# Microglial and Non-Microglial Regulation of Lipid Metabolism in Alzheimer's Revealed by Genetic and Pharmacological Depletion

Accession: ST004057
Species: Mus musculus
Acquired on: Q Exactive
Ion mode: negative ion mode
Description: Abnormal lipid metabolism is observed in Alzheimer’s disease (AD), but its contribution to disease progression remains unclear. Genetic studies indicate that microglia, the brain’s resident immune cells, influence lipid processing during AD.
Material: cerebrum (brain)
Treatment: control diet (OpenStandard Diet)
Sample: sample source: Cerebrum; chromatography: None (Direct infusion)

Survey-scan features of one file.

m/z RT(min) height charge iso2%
682.444 0.48 1.4e4 - -
589.185 0.48 1.4e4 - -
842.503 0.48 1.3e4 - -
654.288 0.48 1.3e4 - -
914.581 0.48 9.5e3 - -
776.556 0.49 2.3e4 - -
717.525 0.49 1.3e4 - -
711.436 0.50 2.7e4 - -
739.169 0.50 2.5e4 - -
826.514 0.50 1.3e4 - -
877.588 0.50 1.2e4 - -
718.401 0.50 1.1e4 - -
661.545 0.50 1.0e4 - -
694.356 0.51 2.7e4 - -
834.566 0.51 2.4e4 - -
800.542 0.51 2.4e4 1 -
666.441 0.51 2.3e4 - -
675.484 0.51 2.3e4 - -
794.567 0.51 2.3e4 - -
776.553 0.51 2.2e4 - -
553.255 0.51 2.2e4 - -
758.495 0.51 2.1e4 - -
973.549 0.51 2.0e4 - -
750.480 0.51 1.9e4 - -
690.386 0.51 1.9e4 - -
666.343 0.51 1.8e4 - -
801.402 0.51 1.8e4 - -
724.430 0.51 1.7e4 - -
727.526 0.51 1.6e4 - -
560.453 0.51 1.3e4 - -
917.486 0.51 1.3e4 - -
634.324 0.51 1.3e4 - -
604.253 0.51 1.2e4 - -
822.577 0.51 1.1e4 - -
782.533 0.51 1.1e4 - -
699.978 0.51 9.9e3 - -
730.545 0.51 1.1e4 - -
645.387 0.54 1.0e4 - -
834.565 0.55 2.5e4 - -
762.519 0.55 8.2e3 - -
678.403 0.56 2.5e4 - -
678.462 0.56 2.1e4 - -
796.985 0.56 1.9e4 - -
691.526 0.56 1.7e4 - -
758.468 0.56 1.6e4 - -
790.499 0.56 1.5e4 - -
865.570 0.56 1.5e4 - -
938.808 0.56 1.3e4 - -
808.568 0.56 7.6e3 - -
822.524 0.57 1.4e4 - -
693.295 0.57 1.4e4 - -
769.390 0.57 9.4e3 - -
729.560 0.58 1.8e4 - -
845.608 0.58 1.4e4 - -
902.600 0.58 1.4e4 - -
795.571 0.58 1.2e4 - -
774.998 0.58 1.2e4 - -
783.498 0.58 1.2e4 - -
812.443 0.58 1.2e4 - -
598.335 0.58 9.3e3 - -
795.977 0.58 9.3e3 - -
649.406 0.58 9.2e3 - -
809.612 0.58 7.5e3 - -
646.360 0.58 1.7e4 - -
796.541 0.58 1.6e4 - -
775.933 0.58 1.6e4 - -
769.532 0.58 1.4e4 - -
693.312 0.58 1.1e4 - -
625.942 0.58 1.1e4 - -
645.448 0.58 9.7e3 - -
679.466 0.58 9.0e3 - -
819.534 0.58 8.6e3 - -
863.431 0.58 7.6e3 - -
575.946 0.59 1.4e4 - -
740.940 0.59 1.3e4 - -
599.319 0.59 1.2e4 - -
681.355 0.59 1.0e4 - -
617.330 0.59 9.2e3 - -
831.592 0.59 8.8e3 - -
875.609 0.60 8.6e3 - -
725.936 0.62 1.2e4 - -
738.959 0.62 9.3e3 - -
711.978 0.64 1.7e4 - -
659.276 0.64 1.2e4 - -
743.540 0.64 1.1e4 - -
859.471 0.64 9.8e3 - -
574.955 0.64 9.2e3 - -
605.247 0.64 8.5e3 - -
692.958 0.64 8.5e3 - -
683.305 0.64 8.5e3 - -
782.531 0.64 8.3e3 - -
717.524 0.64 7.6e3 - -
880.510 0.65 1.7e4 - -
867.505 0.65 1.5e4 - -
958.918 0.65 1.4e4 - -
797.438 0.65 1.3e4 - -
842.503 0.65 1.2e4 - -
840.529 0.65 1.0e4 - -
723.454 0.65 7.3e3 - -
834.946 0.65 6.8e3 - -
592.965 0.65 7.2e3 - -
838.539 0.69 2.4e4 - -
836.576 0.69 2.3e4 - -
880.508 0.69 2.1e4 - -
917.486 0.69 2.1e4 - -
776.554 0.69 2.0e4 - -
765.431 0.69 1.7e4 - -
725.936 0.69 1.7e4 - -
870.620 0.69 1.5e4 - -
681.354 0.69 1.5e4 - -
645.448 0.69 1.5e4 - -
845.608 0.69 1.4e4 - -
604.324 0.69 1.4e4 - -
889.559 0.69 1.3e4 - -
618.377 0.69 1.3e4 - -
682.444 0.69 1.3e4 - -
856.505 0.69 1.1e4 - -
692.412 0.69 1.1e4 - -
640.946 0.69 1.1e4 - -
569.308 0.69 1.1e4 - -
796.483 0.70 1.9e4 - -
606.377 0.70 1.2e4 - -
655.550 0.70 1.0e4 - -
899.525 0.71 5.1e3 - -
591.182 0.72 1.9e4 - -
733.413 0.72 1.1e4 - -
908.922 0.72 8.8e3 - -
893.535 0.72 8.4e3 - -
721.962 0.73 1.3e4 - -
768.954 0.74 1.1e4 - -
812.443 0.74 1.1e4 - -
647.236 0.74 1.1e4 - -
948.839 0.74 1.0e4 - -
859.472 0.74 9.2e3 - -
695.360 0.74 8.6e3 - -
678.463 0.75 2.1e4 1 -
724.945 0.75 1.5e4 - -
774.999 0.75 1.3e4 - -
571.289 0.75 1.1e4 - -
604.253 0.75 1.1e4 - -
580.065 0.75 8.9e3 - -
801.545 0.75 8.6e3 - -
834.568 0.76 2.5e4 1 -
746.468 0.76 1.9e4 - -
666.441 0.76 9.8e3 - -
769.390 0.76 9.1e3 - -
704.958 0.76 8.9e3 - -
592.965 0.76 8.1e3 - -
625.942 0.77 1.2e4 - -
678.463 0.78 2.3e4 - -
696.466 0.78 1.4e4 - -
738.959 0.78 1.1e4 - -
752.398 0.80 8.3e3 - -
692.959 0.81 9.0e3 - -
993.926 0.82 6.8e3 - -
802.956 0.82 6.7e3 - -
574.955 0.82 6.4e3 - -
602.426 0.84 2.8e4 - -
794.567 0.84 2.8e4 - -
721.461 0.84 2.6e4 - -
826.549 0.84 2.6e4 - -
818.532 0.84 2.5e4 1 -
754.573 0.84 2.5e4 - -
892.643 0.84 2.3e4 - -
783.477 0.84 2.3e4 - -
729.542 0.84 2.2e4 - -
703.516 0.84 2.2e4 - -
927.934 0.84 2.0e4 - -
736.439 0.84 1.9e4 - -
861.231 0.84 1.9e4 - -
860.542 0.84 1.9e4 - -
845.607 0.84 1.9e4 - -
553.278 0.84 1.9e4 - -
904.946 0.84 1.8e4 - -
774.999 0.84 1.7e4 - -
722.338 0.84 1.5e4 - -
699.978 0.84 1.5e4 - -
678.472 0.84 1.5e4 - -
958.790 0.84 1.5e4 - -
877.624 0.84 1.5e4 - -
782.534 0.84 1.5e4 - -
822.576 0.84 1.4e4 - -
822.523 0.84 1.4e4 - -
827.941 0.84 1.4e4 - -
666.274 0.84 1.4e4 - -
575.946 0.84 1.3e4 - -
675.940 0.84 1.3e4 - -
775.530 0.84 1.3e4 - -
659.276 0.84 1.3e4 - -
721.479 0.84 1.2e4 - -
826.513 0.84 1.2e4 - -
571.163 0.84 1.1e4 - -
618.330 0.84 1.1e4 - -
716.521 0.85 2.6e4 - -
911.558 0.85 2.0e4 - -
822.542 0.85 1.7e4 - -
812.578 0.85 1.7e4 - -
783.978 0.86 2.0e4 - -
709.941 0.86 1.7e4 - -
861.942 0.86 1.6e4 - -
569.308 0.86 1.4e4 - -
682.443 0.86 1.3e4 - -
779.576 0.86 1.2e4 - -
740.511 0.86 1.1e4 - -
853.576 0.86 9.6e3 - -
695.360 0.86 9.5e3 - -
792.542 0.87 2.9e4 - -
776.555 0.87 2.5e4 - -
875.609 0.88 1.2e4 - -
691.526 0.89 1.6e4 - -
681.471 0.90 1.7e4 - -
745.556 0.90 1.1e4 - -
776.507 0.91 2.8e4 - -
802.515 0.91 9.9e3 - -
943.538 0.92 2.8e4 - -
678.462 0.92 2.6e4 - -
593.285 0.92 2.5e4 - -
800.542 0.92 2.5e4 - -
852.573 0.92 2.5e4 - -
789.476 0.92 2.4e4 - -
759.535 0.92 2.1e4 - -
868.948 0.92 2.1e4 - -
624.278 0.92 2.0e4 - -
846.525 0.92 2.0e4 - -
684.539 0.92 2.0e4 - -
776.557 0.92 2.0e4 - -
781.516 0.92 1.9e4 - -
657.484 0.92 1.7e4 - -
897.208 0.92 1.7e4 - -
681.354 0.92 1.7e4 - -
821.854 0.92 1.5e4 - -
720.398 0.92 1.5e4 - -
696.336 0.92 1.4e4 - -
997.826 0.92 1.4e4 - -
834.473 0.92 1.4e4 - -
611.284 0.92 1.2e4 - -
568.325 0.92 1.2e4 - -
617.330 0.92 1.1e4 - -
624.299 0.92 1.1e4 - -
634.324 0.92 1.0e4 - -
724.945 0.92 1.0e4 - -
564.534 0.92 1.0e4 - -
842.503 0.92 9.7e3 - -
810.943 0.92 2.6e4 - -
700.498 0.92 2.5e4 - -
711.475 0.92 2.5e4 - -
957.786 0.92 2.4e4 - -
720.516 0.92 2.3e4 - -
796.985 0.92 2.1e4 - -
784.511 0.92 1.5e4 - -
693.437 0.92 1.4e4 - -
733.413 0.92 1.4e4 - -
808.567 0.92 1.2e4 - -
666.274 0.92 1.1e4 - -
866.588 0.92 1.0e4 - -
722.468 0.93 2.6e4 - -
785.489 0.93 2.4e4 2 -
752.006 0.93 2.3e4 - -
758.469 0.93 1.8e4 2 -
643.289 0.93 1.5e4 - -
721.461 0.93 1.5e4 - -
968.941 0.93 1.4e4 - -
599.319 0.93 1.3e4 - -
700.483 0.93 1.2e4 - -
671.464 0.93 1.2e4 - -
795.514 0.94 2.3e4 - -
908.638 0.94 2.2e4 - -
818.579 0.94 2.2e4 - -
729.454 0.94 1.9e4 - -
871.532 0.94 1.7e4 - -
865.570 0.94 1.6e4 - -
569.308 0.94 1.1e4 - -
851.550 0.97 8.4e3 - -
642.961 0.98 8.2e3 - -
675.939 0.99 1.1e4 - -
584.415 0.99 7.9e3 - -
828.458 0.99 2.7e4 - -
976.927 0.99 2.6e4 - -
659.944 0.99 1.9e4 - -
581.513 0.99 1.8e4 - -
583.229 0.99 1.6e4 - -
576.070 0.99 1.4e4 - -
721.962 0.99 1.4e4 - -
724.430 0.99 1.3e4 - -
825.930 0.99 1.2e4 - -
719.397 0.99 1.0e4 - -
573.328 0.99 9.0e3 - -
743.540 1.00 1.4e4 - -
795.476 1.00 1.1e4 - -
775.530 1.00 1.1e4 - -
986.932 1.00 9.8e3 - -
699.476 1.05 1.3e4 - -
968.941 1.05 1.3e4 - -
785.550 1.06 2.7e4 - -
938.830 1.06 2.7e4 - -
703.192 1.06 2.7e4 - -
711.475 1.06 2.6e4 - -
758.386 1.06 2.5e4 - -
868.948 1.06 2.5e4 - -
716.521 1.06 2.5e4 - -
787.565 1.06 2.5e4 - -
557.333 1.06 2.2e4 - -
638.294 1.06 2.2e4 - -
776.557 1.06 1.9e4 - -
812.577 1.06 1.9e4 - -
835.584 1.06 1.9e4 - -
684.539 1.06 1.8e4 - -
571.349 1.06 1.7e4 - -
691.526 1.06 1.7e4 - -
655.549 1.06 1.6e4 - -
837.578 1.06 1.6e4 - -
793.499 1.06 1.6e4 - -
825.930 1.06 1.5e4 - -
589.185 1.06 1.4e4 - -
847.529 1.06 1.4e4 - -
732.434 1.06 1.3e4 - -
721.479 1.06 1.2e4 - -
711.530 1.06 1.2e4 - -
820.947 1.06 1.2e4 - -
817.500 1.06 1.2e4 - -
897.208 1.06 1.2e4 - -
718.401 1.06 1.1e4 - -
571.289 1.06 1.1e4 - -
573.328 1.06 1.1e4 - -
745.500 1.06 9.4e3 - -
841.498 1.07 2.8e4 1 -
683.499 1.07 2.7e4 - -
901.542 1.07 2.7e4 - -
768.528 1.07 2.6e4 - -
647.463 1.07 2.6e4 - -
567.272 1.07 2.6e4 - -
696.335 1.07 2.6e4 - -
624.278 1.07 2.5e4 - -
609.947 1.07 2.5e4 - -
876.621 1.07 2.5e4 - -
602.426 1.07 2.5e4 - -
736.438 1.07 2.5e4 - -
789.475 1.07 2.5e4 - -
746.468 1.07 2.5e4 2 -
664.425 1.07 2.4e4 - -
685.515 1.07 2.4e4 - -
785.490 1.07 2.4e4 2 -
804.952 1.07 2.3e4 - -
787.394 1.07 2.3e4 - -
758.969 1.07 2.3e4 - -
722.970 1.07 2.3e4 - -
732.479 1.07 2.3e4 - -
703.516 1.07 2.3e4 - -
781.531 1.07 2.2e4 - -
910.936 1.07 2.2e4 - -
782.432 1.07 2.2e4 - -
874.605 1.07 2.2e4 - -
819.515 1.07 2.2e4 - -
776.548 1.07 2.1e4 - -
958.919 1.07 2.1e4 - -
801.402 1.07 2.1e4 - -
774.999 1.07 2.0e4 - -
746.485 1.07 2.0e4 1 -
795.514 1.07 2.0e4 - -
604.323 1.07 2.0e4 - -
907.530 1.07 2.0e4 - -
889.559 1.07 1.9e4 - -
944.540 1.07 1.8e4 - -
730.545 1.07 1.8e4 - -
816.529 1.07 1.8e4 - -
772.395 1.07 1.8e4 - -
765.431 1.07 1.8e4 - -
666.441 1.07 1.8e4 - -
904.945 1.07 1.8e4 - -
775.933 1.07 1.8e4 - -
908.637 1.07 1.7e4 - -
937.804 1.07 1.6e4 - -
569.308 1.07 1.6e4 - -
738.958 1.07 1.6e4 - -
606.377 1.07 1.6e4 - -
768.954 1.07 1.6e4 - -
723.514 1.07 1.6e4 - -
599.319 1.07 1.5e4 - -
856.505 1.07 1.5e4 - -
861.942 1.07 1.4e4 - -
611.283 1.07 1.3e4 - -
565.518 1.07 1.3e4 - -
704.958 1.07 1.3e4 - -
937.938 1.07 1.3e4 - -
797.488 1.07 1.2e4 - -
631.345 1.07 1.1e4 - -
690.386 1.08 2.3e4 - -
851.524 1.08 1.9e4 - -
645.448 1.08 1.8e4 - -
889.577 1.08 1.8e4 - -
681.354 1.08 1.6e4 - -
575.946 1.08 1.5e4 - -
591.182 1.08 1.4e4 - -
783.978 1.08 1.2e4 - -
797.439 1.09 1.8e4 - -
721.962 1.09 1.7e4 - -
822.525 1.09 1.3e4 - -
752.005 1.10 2.0e4 - -
768.543 1.10 2.0e4 - -
596.469 1.10 1.9e4 - -
